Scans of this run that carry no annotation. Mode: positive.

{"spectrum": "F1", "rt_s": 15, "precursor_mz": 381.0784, "m_z": [203.051, 381.077], "intensity": [2, 100]}

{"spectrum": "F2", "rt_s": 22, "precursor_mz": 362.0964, "m_z": [85.026, 97.027, 127.037, 145.047, 155.027, 182.034, 185.042, 191.038, 200.044, 201.006, 203.051, 219.018, 261.026, 279.039], "intensity": [11, 21, 40, 15, 12, 18, 30, 37, 29, 15, 100, 16, 20, 19]}

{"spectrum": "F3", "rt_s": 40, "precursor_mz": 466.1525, "m_z": [181.072, 273.049, 289.128, 417.090, 466.153], "intensity": [19, 4, 8, 7, 100]}

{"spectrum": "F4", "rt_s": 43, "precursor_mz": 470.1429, "m_z": [138.063, 181.071, 182.075, 237.030, 255.039, 273.050, 399.085, 403.107, 405.103, 417.093, 418.090, 421.113, 423.114, 435.107], "intensity": [10, 100, 9, 5, 11, 23, 5, 10, 8, 35, 6, 4, 5, 3]}

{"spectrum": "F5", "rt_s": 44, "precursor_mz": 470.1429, "m_z": [138.068, 181.071, 182.072, 237.030, 255.042, 273.050, 399.085, 403.106, 405.101, 417.093, 418.097, 421.115, 423.113, 435.105], "intensity": [12, 100, 6, 5, 15, 28, 8, 13, 10, 46, 6, 6, 6, 4]}

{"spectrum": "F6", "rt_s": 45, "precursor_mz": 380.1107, "m_z": [138.065, 181.071, 182.074, 203.052, 204.059, 219.017, 221.060, 237.030, 255.038, 256.039, 273.049, 274.053, 374.083], "intensity": [17, 96, 12, 100, 9, 8, 13, 17, 24, 7, 43, 5, 3]}

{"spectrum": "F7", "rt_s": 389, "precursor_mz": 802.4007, "m_z": [140.069, 152.070, 188.092, 220.037, 337.274, 338.277, 478.292, 538.292, 556.303, 557.308, 558.308, 586.313, 604.322, 802.396], "intensity": [12, 23, 9, 13, 99, 19, 9, 19, 100, 37, 9, 17, 12, 9]}

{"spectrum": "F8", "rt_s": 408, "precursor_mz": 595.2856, "m_z": [176.993, 203.052, 265.007, 283.020, 313.272, 314.275, 339.290, 353.262, 357.055, 415.221, 416.227, 433.233, 577.287, 595.286], "intensity": [15, 14, 32, 73, 50, 17, 24, 7, 12, 55, 12, 22, 7, 100]}

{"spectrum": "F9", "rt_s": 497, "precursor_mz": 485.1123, "m_z": [223.065, 225.057, 226.042, 300.059, 301.062, 485.112], "intensity": [7, 8, 8, 7, 7, 100]}

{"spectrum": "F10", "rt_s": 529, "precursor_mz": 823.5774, "m_z": [823.484, 823.577], "intensity": [5, 100]}

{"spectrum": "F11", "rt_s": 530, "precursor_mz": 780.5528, "m_z": [86.096, 146.980, 184.072, 185.076, 239.236, 465.228, 575.504, 576.513, 597.483, 598.491, 721.479, 722.479, 723.484, 780.552], "intensity": [3, 25, 100, 3, 2, 2, 8, 4, 20, 9, 22, 8, 3, 72]}

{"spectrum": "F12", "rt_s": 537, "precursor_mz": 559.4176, "m_z": [223.060, 225.043, 225.061, 227.044, 285.011, 287.003, 299.064, 300.063, 301.063, 355.074, 356.070, 357.068, 358.068, 559.417], "intensity": [6, 8, 8, 6, 6, 3, 8, 5, 9, 3, 6, 12, 4, 100]}

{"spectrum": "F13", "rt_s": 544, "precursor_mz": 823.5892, "m_z": [146.980, 184.071, 823.591], "intensity": [3, 7, 100]}

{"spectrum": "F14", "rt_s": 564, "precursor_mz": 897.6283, "m_z": [184.071, 599.377, 897.630], "intensity": [10, 4, 100]}

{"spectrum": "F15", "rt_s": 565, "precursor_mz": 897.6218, "m_z": [184.072, 595.473, 599.378, 601.523, 780.553, 897.629], "intensity": [29, 16, 5, 3, 8, 100]}

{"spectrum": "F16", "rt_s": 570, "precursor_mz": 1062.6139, "m_z": [152.072, 220.036, 250.047, 268.058, 448.120, 466.130, 597.489, 598.491, 599.494, 816.517, 817.525, 1026.596, 1044.599, 1062.616], "intensity": [6, 12, 6, 4, 5, 6, 100, 39, 8, 15, 7, 4, 4, 7]}

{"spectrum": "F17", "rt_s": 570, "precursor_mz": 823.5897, "m_z": [184.072, 185.074, 525.341, 526.347, 597.416, 639.500, 821.571, 823.593], "intensity": [3, 1, 12, 3, 3, 1, 1, 100]}

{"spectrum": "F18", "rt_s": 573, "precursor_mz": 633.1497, "m_z": [223.061, 225.058, 227.040, 285.011, 299.065, 300.069, 301.061, 355.071, 356.068, 357.069, 358.067, 359.025, 373.101, 633.149], "intensity": [8, 6, 4, 4, 9, 4, 9, 11, 9, 18, 5, 3, 3, 100]}

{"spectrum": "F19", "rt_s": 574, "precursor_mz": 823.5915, "m_z": [184.071, 525.340, 526.343, 527.347, 823.591], "intensity": [3, 15, 4, 1, 100]}

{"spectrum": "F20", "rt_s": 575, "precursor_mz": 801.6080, "m_z": [131.069, 149.079, 184.073, 245.224, 263.237, 337.274, 338.277, 411.309, 467.335, 468.339, 485.348, 486.351, 623.502, 747.492], "intensity": [19, 18, 32, 13, 23, 100, 18, 21, 30, 10, 60, 14, 15, 14]}

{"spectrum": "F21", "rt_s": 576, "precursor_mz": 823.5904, "m_z": [184.073, 525.341, 526.341, 527.351, 823.591], "intensity": [2, 12, 3, 1, 100]}

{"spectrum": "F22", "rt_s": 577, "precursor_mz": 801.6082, "m_z": [131.069, 146.980, 149.080, 184.072, 245.223, 263.235, 337.273, 338.277, 411.312, 467.338, 485.345, 486.350, 623.502, 747.493], "intensity": [33, 22, 29, 63, 14, 24, 100, 24, 16, 55, 51, 19, 19, 20]}

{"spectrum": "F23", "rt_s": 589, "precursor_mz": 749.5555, "m_z": [184.070, 185.077, 311.258, 451.234, 451.304, 452.305, 453.313, 575.503, 576.511, 605.541, 606.542, 749.555], "intensity": [7, 1, 1, 1, 34, 12, 2, 2, 3, 3, 1, 100]}

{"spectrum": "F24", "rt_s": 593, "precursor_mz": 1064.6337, "m_z": [152.070, 220.035, 250.048, 430.111, 448.121, 466.132, 599.504, 600.507, 601.510, 818.534, 819.540, 848.543, 1028.612, 1064.630], "intensity": [6, 13, 5, 4, 5, 9, 100, 41, 10, 18, 9, 4, 4, 7]}

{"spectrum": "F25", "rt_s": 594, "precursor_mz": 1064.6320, "m_z": [152.070, 220.036, 250.046, 263.237, 268.057, 448.121, 466.132, 599.504, 600.507, 601.512, 818.532, 819.539, 848.542, 1064.629], "intensity": [6, 14, 3, 3, 3, 3, 8, 100, 40, 8, 16, 9, 3, 8]}

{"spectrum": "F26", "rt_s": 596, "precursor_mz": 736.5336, "m_z": [184.071, 482.307, 556.475, 619.471, 733.448, 733.554, 734.565, 736.535], "intensity": [1, 1, 1, 1, 1, 1, 1, 100]}

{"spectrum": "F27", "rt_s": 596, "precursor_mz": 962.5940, "m_z": [681.349, 682.345, 683.361, 684.345, 736.530, 737.526, 799.526, 962.591], "intensity": [6, 3, 10, 2, 7, 3, 2, 100]}

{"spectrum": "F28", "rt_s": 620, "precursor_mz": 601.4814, "m_z": [284.812, 321.239, 322.240, 599.469, 601.482], "intensity": [5, 43, 8, 4, 100]}

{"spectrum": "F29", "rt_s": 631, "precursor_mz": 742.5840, "m_z": [149.043, 167.054, 225.041, 239.094, 262.252, 263.255, 280.263, 281.049, 299.060, 300.061, 359.027, 415.036, 544.508, 562.521], "intensity": [25, 22, 20, 23, 100, 24, 14, 17, 79, 18, 38, 23, 23, 21]}

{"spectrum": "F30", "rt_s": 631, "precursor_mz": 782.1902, "m_z": [184.073, 225.048, 285.010, 287.007, 299.058, 300.064, 301.059, 355.070, 356.071, 357.066, 358.070, 361.024, 373.105, 782.188], "intensity": [100, 4, 3, 5, 6, 3, 5, 6, 9, 8, 5, 7, 5, 81]}

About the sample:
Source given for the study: food metagenome
Instrument: maXis
Extract: ethanol-water
Material: food
Method: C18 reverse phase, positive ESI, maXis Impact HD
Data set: GFOP - Food - Plate1-26;28
MassIVE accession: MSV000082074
